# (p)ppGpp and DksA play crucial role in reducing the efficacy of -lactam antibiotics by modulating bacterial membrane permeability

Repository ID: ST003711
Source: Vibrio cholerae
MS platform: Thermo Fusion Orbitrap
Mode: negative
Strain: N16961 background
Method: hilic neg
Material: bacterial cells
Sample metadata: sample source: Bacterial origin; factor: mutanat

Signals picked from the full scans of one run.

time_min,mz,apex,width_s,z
6.31,268.983,2.6e4,18,-
6.31,354.984,2.3e4,12,-
6.31,96.960,2.3e4,9,-
6.31,575.019,2.1e4,7,-
6.31,281.088,2.0e4,9,-
6.31,143.035,1.9e4,14,-
6.31,254.900,1.9e4,12,-
6.31,499.107,1.6e4,12,-
6.31,427.005,1.6e4,11,-
6.31,114.020,1.5e4,35,-
6.31,229.023,1.4e4,7,-
6.31,116.983,1.2e4,14,-
6.31,424.966,1.1e4,12,-
6.31,202.012,9.7e3,7,-
6.31,238.906,9.6e3,7,-
6.31,319.044,9.3e3,11,-
6.31,97.029,9.1e3,9,-
6.31,95.025,7.1e3,58,-
6.31,487.026,5.8e3,12,-
6.31,709.860,5.4e3,11,-
6.34,654.985,5.3e4,11,1
6.34,556.165,5.0e4,7,-
6.34,252.952,4.4e4,11,-
6.34,296.978,4.0e4,16,-
6.34,236.957,4.0e4,11,-
6.34,752.963,3.4e4,11,-
6.34,617.029,3.1e4,11,-
6.34,266.070,2.2e4,11,-
6.34,699.116,2.0e4,7,-
6.34,790.919,1.7e4,12,-
6.34,737.072,1.6e4,9,-
6.34,263.077,1.3e4,9,-
6.34,517.037,1.0e4,9,-
6.34,180.088,8.4e3,55,-
6.34,334.934,7.8e3,9,-
6.34,672.997,7.5e3,7,-
6.34,915.015,7.5e3,9,-
6.34,494.930,5.9e3,11,-
6.34,275.018,5.6e3,16,-
6.34,230.991,5.5e3,7,-
